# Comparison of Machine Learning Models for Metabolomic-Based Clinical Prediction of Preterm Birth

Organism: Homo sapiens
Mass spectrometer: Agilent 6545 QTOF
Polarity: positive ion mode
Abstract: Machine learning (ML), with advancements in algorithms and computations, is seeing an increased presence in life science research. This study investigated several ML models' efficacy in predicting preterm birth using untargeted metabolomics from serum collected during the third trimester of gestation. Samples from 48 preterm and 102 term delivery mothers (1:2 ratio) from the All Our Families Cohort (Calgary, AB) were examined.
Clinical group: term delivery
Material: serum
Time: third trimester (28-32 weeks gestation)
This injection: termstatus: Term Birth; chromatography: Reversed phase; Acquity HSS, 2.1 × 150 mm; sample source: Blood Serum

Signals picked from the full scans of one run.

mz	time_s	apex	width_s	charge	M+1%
300.089	640	6.8e2	4	-	-
262.143	640	3.1e3	3	1	17
199.093	640	2.5e3	4	2	30
444.306	640	1.0e3	3	1	26
259.063	640	7.8e2	4	-	-
101.950	640	1.5e3	44	-	-
296.153	640	1.0e3	3	2	38
464.312	640	1.0e3	6	-	-
140.951	641	1.2e3	65	-	-
283.223	642	2.5e3	5	1	16
693.474	643	1.7e3	11	-	-
91.504	643	3.7e3	164	-	-
311.197	644	1.3e3	7	-	-
570.364	644	1.2e3	13	1	28
371.275	644	1.0e3	15	-	-
570.866	645	8.5e2	13	-	-
332.138	645	6.8e2	3	-	-
69.994	646	4.5e3	137	-	-
453.291	646	2.7e3	12	1	14
332.189	646	9.9e2	4	-	-
450.814	646	8.6e2	12	-	-
354.262	647	6.7e2	4	-	-
508.374	648	7.6e2	7	-	-
567.348	648	1.9e3	5	1	27
281.171	648	1.3e3	5	-	-
453.793	648	1.1e3	12	-	-
233.189	648	8.4e2	4	-	-
335.124	649	1.2e3	3	-	-
548.352	649	1.6e3	12	2	53
367.186	649	9.8e2	5	1	29
545.873	649	6.5e2	10	-	-
236.164	650	6.3e2	3	-	-
295.166	651	1.3e3	4	-	-
409.197	651	2.3e3	4	1	23
438.286	652	1.0e3	8	-	-
431.780	652	9.4e2	12	2	35
649.447	653	1.2e3	9	-	-
431.278	653	1.8e3	12	-	-
389.264	654	7.7e2	6	-	-
314.303	654	7.5e2	4	-	-
269.247	654	6.3e2	5	-	-
354.263	655	8.2e2	3	-	-
331.187	655	3.7e3	3	1	15
518.367	655	1.3e3	3	1	26
140.067	655	1.2e3	4	-	-
239.131	655	6.3e2	4	-	-
345.238	655	6.3e2	7	-	-
329.207	655	1.0e3	5	-	-
339.156	656	2.7e3	4	1	20
695.396	656	1.4e3	2	1	36
490.335	656	7.4e2	3	-	-
517.273	656	7.4e2	2	-	-
369.127	656	6.8e2	2	-	-
579.291	657	2.0e3	3	-	-
315.228	657	1.1e3	9	-	-
279.158	657	4.2e3	4	1	24
383.202	657	9.6e2	3	-	-
149.023	657	4.6e3	4	-	-
324.216	658	3.3e3	4	1	20
523.860	658	6.3e2	13	2	68
526.338	658	1.5e3	11	2	52
409.197	658	2.0e3	5	1	22
411.092	658	1.4e3	4	1	33
591.406	661	6.7e2	4	-	-
795.542	661	6.5e2	10	-	-
501.848	662	6.6e2	12	2	70
354.262	662	1.7e3	5	1	26
201.975	662	1.2e3	94	-	-
309.204	662	7.7e2	3	-	-
353.207	663	1.4e3	4	1	25
547.380	663	1.2e3	4	1	38
409.265	663	1.1e3	12	2	51
504.326	663	1.6e3	11	2	56
503.353	664	1.7e3	4	-	-
605.421	664	6.4e2	9	-	-
459.327	666	2.8e3	4	1	24
331.223	666	2.4e3	5	1	19
415.302	667	4.8e3	4	1	21
599.385	667	6.4e2	14	-	-
166.070	668	7.0e2	5	-	-
186.583	668	1.7e3	3	2	22
297.239	668	1.0e3	10	-	-
328.252	669	1.1e3	5	-	-
581.364	670	1.2e3	7	1	33
482.314	672	1.5e3	10	2	51
361.176	673	1.4e3	6	-	-
545.306	673	1.1e3	4	1	32
751.515	673	7.1e2	10	-	-
577.372	674	7.5e2	14	2	71
349.176	677	1.6e3	4	1	23
391.186	678	8.2e2	16	-	-
555.359	678	6.4e2	13	-	-
211.111	679	7.9e2	4	-	-
385.167	679	8.1e2	4	-	-
190.598	679	6.7e2	5	-	-
439.187	679	1.5e3	4	1	29
460.299	681	1.0e3	13	-	-
509.307	681	1.8e3	7	-	-
321.239	682	9.0e2	6	-	-
361.176	682	1.4e3	8	1	24
467.307	684	7.1e2	12	-	-
271.166	685	1.2e3	4	-	-
223.988	686	7.6e2	95	-	-
315.228	687	9.0e2	8	-	-
336.288	687	7.3e2	5	-	-
327.228	688	3.3e3	4	1	23
533.346	688	7.5e2	13	-	-
723.427	688	1.1e3	3	1	40
350.304	688	7.0e2	5	-	-
438.286	689	6.4e2	13	-	-
303.230	691	1.3e3	4	1	21
348.288	691	1.2e3	4	-	-
353.172	691	7.9e2	4	-	-
325.212	691	3.2e3	4	1	17
743.395	692	1.3e3	3	1	44
233.189	693	1.6e3	3	1	18
512.502	697	2.2e3	6	-	-
513.505	698	6.5e2	6	-	-
182.961	700	8.0e2	96	-	-
448.289	700	2.3e3	4	1	25
105.954	700	1.5e3	90	-	-
403.231	700	6.9e2	3	-	-
311.218	702	9.2e2	4	-	-
358.272	703	6.6e2	4	-	-
549.338	703	2.0e3	4	1	30
493.275	704	7.9e2	4	-	-
385.290	706	7.3e2	4	-	-
315.228	706	2.4e3	4	1	19
297.239	706	1.7e3	4	1	21
111.116	707	2.3e3	4	-	-
341.265	707	1.2e3	4	-	-
371.172	707	6.7e2	3	-	-
199.169	707	3.8e3	3	1	11
332.278	708	2.0e3	5	1	21
313.233	710	7.8e2	4	-	-
303.230	710	6.7e2	6	-	-
359.150	710	9.8e2	4	-	-
465.353	711	6.7e2	4	-	-
118.122	713	1.3e3	173	-	-
279.231	716	6.4e2	4	-	-
496.361	716	2.5e3	3	1	33
335.150	716	2.0e3	3	1	23
466.533	717	1.5e3	7	1	31
145.985	718	6.4e2	89	-	-
103.955	719	3.7e3	91	-	-
311.254	720	2.3e3	8	1	21
355.280	720	1.5e3	8	1	24
540.533	721	3.1e3	6	1	37
327.228	722	8.3e2	6	-	-
489.353	723	1.7e3	4	1	33
509.379	723	1.3e3	3	1	28
751.458	723	1.2e3	3	1	31
498.377	723	1.1e3	3	1	40
497.283	723	8.7e2	3	-	-
531.367	723	8.2e2	5	1	34
475.301	723	3.3e3	3	1	24
326.161	723	1.0e3	5	-	-
432.330	723	9.8e2	3	1	43
415.303	723	9.5e2	3	-	-
463.337	723	7.1e2	4	-	-
226.950	723	2.2e3	3	-	-
533.379	723	9.6e2	5	1	35
487.338	723	9.3e2	5	-	-
527.254	723	8.4e2	3	-	-
90.976	724	1.2e3	3	-	-
537.339	724	9.5e2	4	-	-
461.322	724	7.7e2	4	-	-
513.352	724	6.5e2	3	-	-
485.110	724	1.7e3	3	1	46
507.363	724	6.8e2	5	-	-
507.291	725	1.1e3	4	-	-
475.336	725	7.1e2	5	-	-
530.366	726	6.3e2	5	-	-
124.087	730	1.9e3	120	-	-
123.091	731	2.0e3	277	-	-
373.210	733	1.5e3	5	1	24
385.166	733	5.0e3	3	1	21
329.246	733	1.9e3	4	1	26
509.379	735	6.8e2	4	-	-
563.353	735	1.4e3	4	1	30
311.149	736	1.5e3	5	1	15
379.138	736	6.2e2	3	-	-
352.177	736	4.3e3	5	1	19
115.963	737	9.3e2	21	-	-
142.991	738	7.6e2	13	-	-
101.964	740	8.8e2	5	-	-
126.967	740	8.7e2	10	-	-
467.275	741	1.1e3	5	1	32
809.500	741	9.7e2	3	1	52
508.579	741	7.4e2	10	-	-
520.580	742	7.7e2	14	-	-
349.210	742	1.7e3	4	1	26
451.301	742	8.1e2	3	-	-
305.246	742	4.1e3	3	1	17
489.353	742	1.4e3	6	-	-
417.197	742	8.3e2	4	-	-
429.153	743	1.5e3	5	-	-
365.160	743	8.1e2	5	-	-
140.067	743	1.2e3	4	-	-
541.384	743	6.2e2	4	-	-
